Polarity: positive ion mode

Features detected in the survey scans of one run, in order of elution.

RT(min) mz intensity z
3.35 903.617 3.1e3 -
3.36 895.211 4.6e3 -
3.36 536.281 3.9e3 -
3.36 725.010 3.9e3 3
3.36 869.810 3.9e3 -
3.36 870.414 3.5e3 -
3.36 870.215 3.5e3 -
3.36 870.017 3.1e3 -
3.36 725.179 3.1e3 -
3.37 594.544 5.7e3 -
3.37 594.300 4.4e3 2
3.37 942.403 3.5e3 -
3.38 610.540 6.8e3 -
3.38 239.969 6.2e3 -
3.38 508.959 6.1e3 3
3.38 610.740 5.7e3 -
3.38 610.940 4.6e3 -
3.38 126.994 3.8e3 -
3.38 610.339 4.3e3 -
3.38 729.179 3.8e3 -
3.39 726.911 7.9e3 2
3.39 726.663 5.0e3 2
3.39 819.439 3.5e3 2
3.39 830.354 8.6e3 -
3.39 830.668 6.5e3 -
3.39 655.954 6.4e3 -
3.39 819.690 5.8e3 2
3.39 755.145 5.7e3 -
3.39 656.161 5.5e3 -
3.39 656.358 5.0e3 -
3.39 834.946 4.3e3 -
3.39 532.149 4.2e3 -
3.39 922.727 4.1e3 -
3.39 655.751 3.3e3 -
3.40 427.670 2.0e4 -
3.40 377.184 1.9e4 1
3.40 463.143 1.8e4 1
3.40 126.128 1.6e4 -
3.40 447.387 1.4e4 -
3.40 855.372 1.4e4 1
3.40 526.128 8.2e3 -
3.40 389.209 8.0e3 1
3.40 991.625 6.5e3 -
3.40 451.164 5.1e3 -
3.40 922.613 5.0e3 -
3.40 922.838 3.5e3 -
3.40 528.126 3.4e3 -
3.40 997.430 3.1e3 -
3.41 881.227 1.0e4 -
3.41 335.170 4.0e3 -
3.41 933.064 1.8e4 -
3.41 933.231 1.1e4 -
3.41 922.506 6.0e3 -
3.42 998.625 3.1e3 -
3.42 268.087 3.0e3 -
3.42 772.197 3.4e3 -
3.43 203.063 1.2e4 -
3.44 842.594 3.6e3 -
3.44 842.804 3.3e3 -
3.44 842.393 3.3e3 -
3.45 363.168 5.7e3 -
3.45 397.177 4.8e3 -
3.45 231.907 5.9e3 -
3.45 415.168 3.3e3 -
3.47 563.319 4.9e3 -
3.47 563.116 4.7e3 -
3.47 755.865 4.3e3 -
3.47 469.436 3.9e3 -
3.47 906.832 3.7e3 -
3.47 755.691 3.4e3 2
3.47 562.921 3.3e3 -
3.47 703.645 3.2e3 -
3.48 834.610 1.2e4 -
3.48 834.805 1.0e4 -
3.48 834.409 9.0e3 -
3.48 834.208 5.3e3 -
3.48 126.990 4.0e3 -
3.48 842.205 3.5e3 -
3.48 701.831 3.4e3 2
3.48 907.042 3.1e3 -
3.48 304.248 8.5e3 1
3.48 835.001 7.4e3 -
3.48 229.139 3.7e3 -
3.49 273.955 4.0e3 -
3.49 359.105 3.4e3 -
3.49 236.999 5.6e3 -
3.50 160.987 1.0e4 -
3.50 331.209 8.8e3 1
3.50 284.123 4.0e3 -
3.50 218.977 3.6e3 -
3.51 218.151 5.4e3 -
3.51 98.984 4.0e3 -
3.51 183.079 3.1e3 -
3.52 198.941 1.8e4 1
3.52 188.920 1.3e4 -
3.52 231.910 9.4e3 -
3.52 151.035 9.2e3 -
3.52 273.956 8.3e3 -
3.52 280.097 7.0e3 -
3.52 77.039 5.8e3 -
